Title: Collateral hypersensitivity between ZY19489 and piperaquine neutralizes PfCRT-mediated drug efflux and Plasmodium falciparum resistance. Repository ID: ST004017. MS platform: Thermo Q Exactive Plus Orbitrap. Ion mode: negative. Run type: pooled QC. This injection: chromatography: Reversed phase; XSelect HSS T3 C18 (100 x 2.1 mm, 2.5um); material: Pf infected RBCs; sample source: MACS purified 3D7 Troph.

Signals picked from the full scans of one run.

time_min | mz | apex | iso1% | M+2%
1.18 | 485.005 | 8.6e5 | 12 | 6
1.18 | 567.008 | 6.6e5 | - | -
1.21 | 87.045 | 3.8e6 | - | -
1.30 | 131.047 | 7.2e5 | 5 | -
1.31 | 145.062 | 2.0e6 | 5 | 1
1.32 | 237.092 | 3.2e7 | - | -
1.32 | 319.095 | 6.3e5 | 12 | 4
1.33 | 383.162 | 6.5e5 | 13 | 4
1.35 | 237.092 | 4.0e7 | 9 | 4
1.35 | 475.191 | 4.8e6 | 16 | 8
1.38 | 417.156 | 4.0e6 | 14 | 4
1.39 | 419.172 | 6.1e6 | 15 | 4
1.40 | 181.072 | 7.4e6 | 0 | 1
1.40 | 179.057 | 3.4e6 | 7 | 2
1.41 | 239.078 | 2.0e6 | 9 | 2
1.41 | 241.093 | 6.6e5 | 9 | 3
1.47 | 114.056 | 7.7e5 | 7 | -
1.49 | 141.017 | 1.4e6 | - | -
1.51 | 195.088 | 6.5e5 | 7 | -
1.55 | 141.017 | 1.9e6 | 4 | 1
1.55 | 116.072 | 6.1e5 | 7 | -
1.61 | 242.081 | 1.9e6 | 8 | 1
1.61 | 140.012 | 1.1e6 | - | -
1.67 | 87.045 | 2.8e6 | - | -
1.84 | 87.045 | 2.9e6 | - | -
1.95 | 141.017 | 1.1e6 | - | -
2.15 | 87.045 | 2.6e6 | - | -
2.34 | 87.045 | 2.7e6 | - | -
2.36 | 157.124 | 1.4e6 | - | -
2.36 | 156.103 | 7.4e5 | - | -
2.43 | 141.017 | 9.9e5 | - | -
2.47 | 87.045 | 2.4e6 | - | -
2.63 | 87.045 | 2.9e6 | - | -
2.69 | 87.045 | 2.9e6 | - | -
2.69 | 157.124 | 1.4e6 | - | -
2.90 | 87.045 | 2.5e6 | - | -
2.90 | 130.088 | 1.3e6 | 10 | 1
3.00 | 87.045 | 2.5e6 | - | -
3.04 | 180.067 | 5.9e5 | 10 | -
3.08 | 87.045 | 2.9e6 | - | -
